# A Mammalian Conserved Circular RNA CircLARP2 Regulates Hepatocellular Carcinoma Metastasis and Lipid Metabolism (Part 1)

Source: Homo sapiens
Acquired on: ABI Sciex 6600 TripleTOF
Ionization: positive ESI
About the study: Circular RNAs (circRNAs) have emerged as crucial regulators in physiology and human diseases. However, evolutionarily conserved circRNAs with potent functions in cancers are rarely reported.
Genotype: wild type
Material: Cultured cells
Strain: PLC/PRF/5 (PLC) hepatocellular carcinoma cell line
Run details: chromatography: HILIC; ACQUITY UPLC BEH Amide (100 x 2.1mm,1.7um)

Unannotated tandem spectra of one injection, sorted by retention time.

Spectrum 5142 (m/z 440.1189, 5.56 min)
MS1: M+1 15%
# above 33% of base peak
176.0417
# 8-33%
329.0919; 134.0162
# below 8%
287.0727; 128.9488; 285.0383; 311.0729

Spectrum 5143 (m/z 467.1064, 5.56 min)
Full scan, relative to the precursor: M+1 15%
# above 33% of base peak
134.0162; 245.0455; 356.0792
# below 8%
176.0455; 137.0541; 329.0945

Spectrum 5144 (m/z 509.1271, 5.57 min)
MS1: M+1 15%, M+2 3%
# above 33% of base peak
287.0727; 176.0380; 398.0968
# 8-33%
134.0210; 356.0792
# below 8%
245.0455; 128.9520

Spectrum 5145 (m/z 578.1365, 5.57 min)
# above 33% of base peak
356.0792; 245.0411
# 8-33%
134.0178
# below 8%
467.0968; 329.0817; 176.0380; 435.0486; 447.1546

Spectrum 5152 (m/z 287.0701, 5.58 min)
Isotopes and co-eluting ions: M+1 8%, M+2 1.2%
# above 33% of base peak
134.0161; 176.0380
# 8-33%
158.0321; 86.9900; 136.0491
# below 8%
138.0561; 62.9783; 137.0541; 143.0068; 65.0106; 155.0660

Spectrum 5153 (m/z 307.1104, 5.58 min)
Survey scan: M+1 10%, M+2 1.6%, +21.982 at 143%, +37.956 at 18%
# above 33% of base peak
176.0380; 134.0178
# 8-33%
158.0285; 86.9926
# below 8%
136.0491; 62.9816; 154.0580; 143.0101

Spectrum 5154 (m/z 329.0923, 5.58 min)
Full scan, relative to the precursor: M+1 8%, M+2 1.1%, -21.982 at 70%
# above 33% of base peak
176.0417; 134.0178
# 8-33%
158.0338
# below 8%
86.9939

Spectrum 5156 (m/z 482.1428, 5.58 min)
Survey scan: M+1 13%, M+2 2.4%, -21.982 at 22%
# above 33% of base peak
329.0893; 176.0417
# below 8%
134.0210; 311.0803; 154.0562; 482.1399

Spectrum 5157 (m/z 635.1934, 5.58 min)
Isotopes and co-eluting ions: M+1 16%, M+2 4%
# above 33% of base peak
482.1399; 329.0919
# 8-33%
176.0417
# below 8%
635.1935; 440.1221

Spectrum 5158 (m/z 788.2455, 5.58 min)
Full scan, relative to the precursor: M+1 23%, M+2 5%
# above 33% of base peak
482.1430
# 8-33%
788.2512; 329.0970
# below 8%
635.1829

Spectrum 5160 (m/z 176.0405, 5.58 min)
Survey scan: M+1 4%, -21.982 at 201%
# above 33% of base peak
134.0275; 86.9926; 62.9838
# 8-33%
87.0084; 143.0068

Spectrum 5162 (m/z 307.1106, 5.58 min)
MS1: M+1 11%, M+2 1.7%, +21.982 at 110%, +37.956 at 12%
# above 33% of base peak
176.0417; 134.0194
# 8-33%
158.0285; 86.9926
# below 8%
136.0458; 132.0792; 62.9816

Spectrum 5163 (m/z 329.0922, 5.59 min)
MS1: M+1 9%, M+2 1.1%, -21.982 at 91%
# above 33% of base peak
176.0398; 134.0178
# 8-33%
158.0232
# below 8%
86.9939

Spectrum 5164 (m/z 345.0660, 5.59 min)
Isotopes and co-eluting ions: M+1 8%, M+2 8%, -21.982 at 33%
# above 33% of base peak
192.0125
# 8-33%
176.0380; 149.9916
# below 8%
86.9900; 134.0145; 134.0292; 158.0303; 192.1002; 102.9616; 102.9716; 173.9986

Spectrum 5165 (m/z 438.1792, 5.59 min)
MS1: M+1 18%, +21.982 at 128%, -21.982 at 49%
# above 33% of base peak
176.0398
# below 8%
134.0178; 154.0545

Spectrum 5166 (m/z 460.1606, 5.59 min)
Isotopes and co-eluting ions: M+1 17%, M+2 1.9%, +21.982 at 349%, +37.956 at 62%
# above 33% of base peak
176.0398; 329.0893
# below 8%
311.0828; 134.0178; 287.0655

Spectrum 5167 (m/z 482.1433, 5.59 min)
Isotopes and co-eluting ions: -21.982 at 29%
# above 33% of base peak
329.0919; 176.0417
# below 8%
134.0194; 154.0614; 311.0778

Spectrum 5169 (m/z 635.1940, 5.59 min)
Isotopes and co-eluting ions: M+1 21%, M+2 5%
# above 33% of base peak
482.1461; 329.0919
# 8-33%
176.0436

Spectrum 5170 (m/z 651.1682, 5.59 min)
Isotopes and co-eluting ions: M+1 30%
# above 33% of base peak
345.0658; 482.1368; 329.0970
# 8-33%
498.1081; 192.0106
# below 8%
176.0436; 328.0603; 398.0855; 191.9950; 498.1677; 303.0457; 344.0068; 398.1024; 440.0927; 440.1369; 456.0804

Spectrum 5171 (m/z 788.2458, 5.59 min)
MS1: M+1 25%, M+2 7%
# above 33% of base peak
482.1430
# 8-33%
635.2006; 329.0842

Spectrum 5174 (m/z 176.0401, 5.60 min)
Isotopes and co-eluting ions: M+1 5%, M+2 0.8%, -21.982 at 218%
# above 33% of base peak
86.9926; 62.9827; 134.0209
# 8-33%
143.0033; 94.0354; 143.0151

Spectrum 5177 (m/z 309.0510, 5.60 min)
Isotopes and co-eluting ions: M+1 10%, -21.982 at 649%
# above 33% of base peak
134.0226; 136.0163; 176.0435; 177.0424; 178.0422; 198.0131; 86.9860; 135.0217; 136.0294; 153.9829; 155.9930; 158.0355; 178.0516; 198.0072; 198.0289

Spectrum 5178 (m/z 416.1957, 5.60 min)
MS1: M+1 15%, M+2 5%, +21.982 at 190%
# above 33% of base peak
154.0596; 136.0507

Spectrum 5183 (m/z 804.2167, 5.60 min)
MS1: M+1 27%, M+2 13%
# above 33% of base peak
498.1203; 482.1396
# 8-33%
635.2037; 345.0630; 329.0891; 651.1765
# below 8%
329.1095; 192.0124; 496.5785; 762.2058

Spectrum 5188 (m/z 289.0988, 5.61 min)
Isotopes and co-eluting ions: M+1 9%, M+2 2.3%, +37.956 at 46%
# above 33% of base peak
134.0096; 158.1009; 158.1115; 176.0360

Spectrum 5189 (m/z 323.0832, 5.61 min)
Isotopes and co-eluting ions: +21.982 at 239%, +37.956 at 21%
# above 33% of base peak
192.0085; 149.9967; 192.0280
# 8-33%
192.1001; 192.1098

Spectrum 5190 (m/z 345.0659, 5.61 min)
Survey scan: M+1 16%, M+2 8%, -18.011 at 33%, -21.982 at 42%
# above 33% of base peak
192.0105
# 8-33%
134.0161; 149.9898; 176.0397
# below 8%
134.0096; 134.0258; 158.0284; 173.9948; 192.0942

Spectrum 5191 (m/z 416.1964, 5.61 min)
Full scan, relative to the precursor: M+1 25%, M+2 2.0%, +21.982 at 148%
# above 33% of base peak
154.0596; 136.0457

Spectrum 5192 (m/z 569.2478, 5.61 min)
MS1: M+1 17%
# above 33% of base peak
307.1149; 176.0379
# 8-33%
329.0764; 154.0526; 329.0942; 460.1585
# below 8%
136.0490; 289.0950; 398.0993; 307.0755; 134.0144; 329.1350; 398.0741; 440.1248; 460.1314; 482.1211

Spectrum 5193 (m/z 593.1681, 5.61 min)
# above 33% of base peak
329.0891; 482.1489
# 8-33%
176.0360; 154.0561; 330.0841; 440.0983; 307.1100; 331.0882; 420.0846; 420.0962
# below 8%
285.1259; 287.0653; 289.0783; 309.0709; 398.0909; 440.1425; 460.1826; 482.0934; 531.0997

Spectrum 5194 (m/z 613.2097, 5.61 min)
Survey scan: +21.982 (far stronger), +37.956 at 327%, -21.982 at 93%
# above 33% of base peak
482.1365; 329.0942; 285.1235; 154.0561
# 8-33%
416.1968; 307.1051; 176.0379; 438.1783; 136.0490; 440.1130
# below 8%
132.0727; 136.0392; 176.0490; 286.1281; 416.1711; 417.1922; 460.1375; 460.1736; 462.0837; 462.1049; 482.2013; 132.0807

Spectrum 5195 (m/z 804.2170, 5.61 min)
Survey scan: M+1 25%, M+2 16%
# above 33% of base peak
498.1234; 482.1365
# 8-33%
651.1801; 345.0630; 635.2002; 804.2264; 329.0968; 651.1549
# below 8%
192.0105; 456.0891; 651.2231; 176.0416

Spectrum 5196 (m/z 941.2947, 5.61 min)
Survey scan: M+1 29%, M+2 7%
# above 33% of base peak
635.1896; 941.2859
# 8-33%
788.2429; 482.1365
# below 8%
329.0993

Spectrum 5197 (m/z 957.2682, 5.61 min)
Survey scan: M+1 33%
# above 33% of base peak
651.1693; 635.1860; 788.2547
# 8-33%
482.1335; 804.2224; 329.0815
# below 8%
635.2357; 345.0656; 804.2742; 498.1109; 498.1360; 941.2471; 176.0397; 329.0993; 649.1341; 915.2558; 941.2945; 635.2604

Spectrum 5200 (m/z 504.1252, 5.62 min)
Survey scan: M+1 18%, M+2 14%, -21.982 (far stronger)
# above 33% of base peak
136.0492; 329.0946; 128.9473; 154.0650; 176.0399; 334.0458; 393.0356
# 8-33%
329.1150; 333.0757; 334.0561; 482.1247; 198.0212; 258.0400; 282.0121; 309.0564; 329.0666; 333.0449; 351.0485; 469.1006

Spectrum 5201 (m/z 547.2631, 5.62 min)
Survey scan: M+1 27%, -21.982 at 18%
# above 33% of base peak
154.0580; 285.1167
# below 8%
136.0508; 132.0760; 286.1260; 307.0980; 307.1177; 416.1830

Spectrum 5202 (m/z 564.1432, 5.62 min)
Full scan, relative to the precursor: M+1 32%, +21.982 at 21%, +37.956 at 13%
# above 33% of base peak
329.0895; 482.1556; 482.1340; 176.0418
# 8-33%
351.0695; 170.0418; 411.0901; 420.0505; 154.0580; 285.1190; 287.0585; 287.0728; 309.0440; 330.0972; 330.1227; 393.0161

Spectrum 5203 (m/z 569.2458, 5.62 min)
# above 33% of base peak
307.1079; 176.0362
# 8-33%
154.0528; 154.0668; 289.0906; 329.0972
# below 8%
306.1654; 329.0818; 136.0443; 285.1143; 289.1049; 329.0666; 351.0695; 398.0745; 398.1110; 441.0338; 460.1711

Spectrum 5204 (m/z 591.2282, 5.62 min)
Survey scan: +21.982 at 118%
# above 33% of base peak
329.0920
# 8-33%
351.0722; 398.0913; 287.0585
# below 8%
134.0178; 154.0546; 176.0399; 287.0728; 398.0605; 460.1651; 462.0873; 154.0668; 285.1285; 309.0539; 334.0432; 351.0511; 351.0985; 356.0793; 420.0649; 420.0938; 435.0605; 440.1371

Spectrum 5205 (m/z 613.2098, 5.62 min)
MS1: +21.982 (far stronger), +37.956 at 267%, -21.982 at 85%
# above 33% of base peak
482.1402; 285.1238; 154.0598; 329.0946
# 8-33%
132.0777; 416.1887; 416.2088; 136.0426; 307.1153; 416.1715; 462.0873
# below 8%
176.0306; 286.1331; 417.1783; 438.1906; 154.0842; 263.1348; 286.1022; 307.0931; 357.0771; 417.1927; 420.0822

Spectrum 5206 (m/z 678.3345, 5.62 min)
# above 33% of base peak
285.1357
# 8-33%
154.0598; 416.1859; 498.1240; 329.0818
# below 8%
416.1658; 498.1021; 547.2712; 678.3416; 132.0744; 176.0381; 192.0009; 308.0937; 438.1582; 482.1247; 483.1404; 498.1554; 504.1292; 525.1744; 569.2431; 616.1505; 635.1514

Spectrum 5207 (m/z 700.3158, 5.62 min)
# above 33% of base peak
307.1153; 438.1729
# 8-33%
154.0633; 285.1238; 482.1371; 176.0381; 460.1560; 589.1345; 700.3076
# below 8%
329.0895; 394.0447; 440.1223; 460.1349; 460.1772; 482.1001; 498.1115; 547.0674; 551.1472; 569.2096; 589.0151; 591.2305; 635.1620

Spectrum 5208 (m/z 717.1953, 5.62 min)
# above 33% of base peak
482.1402
# 8-33%
635.1974; 329.0793; 329.0997; 411.1015; 462.0933; 546.0720; 546.1015
# below 8%
285.1238; 324.0766; 504.0945; 504.1386; 573.1254; 586.1606; 593.1695; 657.0893

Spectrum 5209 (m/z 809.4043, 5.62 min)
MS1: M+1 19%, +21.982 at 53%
# above 33% of base peak
416.1944; 285.1428; 547.2646
# 8-33%
154.0685; 482.1432; 154.0546; 547.2909; 678.2135; 809.3922

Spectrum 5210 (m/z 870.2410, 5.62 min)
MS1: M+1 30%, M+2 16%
# above 33% of base peak
635.1903; 482.1278; 788.2714; 788.2319; 870.2383
# 8-33%
329.0793; 717.1944; 170.0326; 263.1439; 285.1309; 348.0534; 563.0942; 564.1217; 564.1417; 657.1541; 717.1642; 773.6826; 810.1240; 810.1720; 849.6922

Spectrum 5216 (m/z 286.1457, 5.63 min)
# above 33% of base peak
136.0475; 137.0492
# 8-33%
154.0580; 155.0626

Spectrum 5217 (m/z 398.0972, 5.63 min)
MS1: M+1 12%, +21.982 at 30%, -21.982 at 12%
# above 33% of base peak
176.0399
# 8-33%
134.0178; 287.0657
# below 8%
137.0459; 287.0490; 136.0443; 158.0304; 177.0500

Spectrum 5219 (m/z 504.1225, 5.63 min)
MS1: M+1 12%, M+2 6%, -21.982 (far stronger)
# above 33% of base peak
329.1074; 176.0492; 128.9553; 154.0685; 329.0895; 334.0432; 351.0880
# 8-33%
136.0508; 154.0563; 329.0742; 393.0523; 132.0002; 134.0097; 155.0591; 351.0616; 375.0135; 393.0133; 393.0300; 482.1432

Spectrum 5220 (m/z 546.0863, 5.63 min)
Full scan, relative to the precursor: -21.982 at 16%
# above 33% of base peak
435.0751; 482.1371; 128.9489; 154.0598; 176.0362; 393.0356
# 8-33%
176.0511; 329.0717; 329.1099; 373.0540; 393.0077; 482.1618

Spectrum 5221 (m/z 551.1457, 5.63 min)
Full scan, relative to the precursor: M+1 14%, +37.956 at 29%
# above 33% of base peak
329.0895; 440.1047
# 8-33%
176.0362; 440.1400; 287.0585; 287.0776; 287.0919

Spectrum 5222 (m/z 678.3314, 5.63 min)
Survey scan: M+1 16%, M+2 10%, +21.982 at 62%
# above 33% of base peak
285.1309; 154.0598; 416.2059
# 8-33%
132.0825; 329.0869; 416.2289
# below 8%
176.0325; 482.1340; 132.0712; 136.0475; 155.0591; 192.0048; 263.1348; 284.2299; 284.2513; 286.1284; 330.0870; 417.1956; 438.1700; 482.1463; 498.0989; 525.1454

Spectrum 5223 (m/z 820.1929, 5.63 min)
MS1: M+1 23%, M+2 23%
# above 33% of base peak
498.1021; 514.0913; 514.0721; 514.1104; 651.1987; 285.1190; 285.1357; 345.0660; 345.0816; 416.1887; 569.2230; 651.1413; 651.1700
# 8-33%
176.0455; 207.9872; 263.1439; 285.1072; 329.0972; 361.0338; 438.1465; 438.1670; 514.0530

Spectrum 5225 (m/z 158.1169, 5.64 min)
# above 33% of base peak
84.0764; 85.0922; 58.0653; 84.0880; 98.0941

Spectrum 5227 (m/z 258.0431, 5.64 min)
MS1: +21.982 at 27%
# above 33% of base peak
134.0145; 176.0379
# 8-33%
158.0285; 86.9900; 62.9816
# below 8%
109.0301; 143.0067; 169.0463

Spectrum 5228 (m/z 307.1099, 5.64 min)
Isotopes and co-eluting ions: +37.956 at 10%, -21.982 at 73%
# above 33% of base peak
176.0398; 134.0161
# 8-33%
158.0267; 86.9900
# below 8%
136.0491

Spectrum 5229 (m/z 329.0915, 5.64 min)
# above 33% of base peak
176.0379; 134.0194
# 8-33%
158.0303
# below 8%
86.9913

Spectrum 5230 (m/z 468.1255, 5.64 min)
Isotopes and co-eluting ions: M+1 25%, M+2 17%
# above 33% of base peak
176.0398
# 8-33%
315.0609; 329.0995; 162.0138; 184.0948; 315.0983; 329.0791
# below 8%
128.9488; 134.0145; 233.0898; 273.0323; 337.1450

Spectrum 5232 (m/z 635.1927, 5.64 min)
# above 33% of base peak
329.0969; 482.1460
# 8-33%
176.0398
# below 8%
154.0562; 311.0778; 440.1073

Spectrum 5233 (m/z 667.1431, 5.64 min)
# above 33% of base peak
361.0363; 498.1205; 345.0762
# 8-33%
192.0164; 498.1394; 329.0816; 329.1046; 207.9891; 482.1337; 482.1800; 498.0829; 514.0845; 514.1005
# below 8%
154.0545; 207.9972; 416.1655; 498.1645; 657.1861

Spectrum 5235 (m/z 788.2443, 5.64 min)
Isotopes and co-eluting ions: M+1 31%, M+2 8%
# above 33% of base peak
482.1367
# 8-33%
788.2354; 635.2147; 329.0918; 635.1757
# below 8%
176.0342

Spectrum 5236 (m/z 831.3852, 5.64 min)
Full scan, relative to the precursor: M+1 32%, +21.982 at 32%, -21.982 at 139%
# above 33% of base peak
438.1697; 307.1077; 569.2695
# 8-33%
569.2360; 569.2830; 307.0929; 482.1306; 154.0579; 170.0343; 307.1298; 651.1301; 651.1732; 722.3098; 788.2314

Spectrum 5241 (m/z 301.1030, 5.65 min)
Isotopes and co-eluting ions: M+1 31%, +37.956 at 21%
# above 33% of base peak
170.0288; 175.0121

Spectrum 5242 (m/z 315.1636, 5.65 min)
# above 33% of base peak
125.0202; 184.0986
# 8-33%
176.0361; 134.0145; 162.0263
# below 8%
86.9939; 119.9982; 144.9948; 162.0138; 233.0834
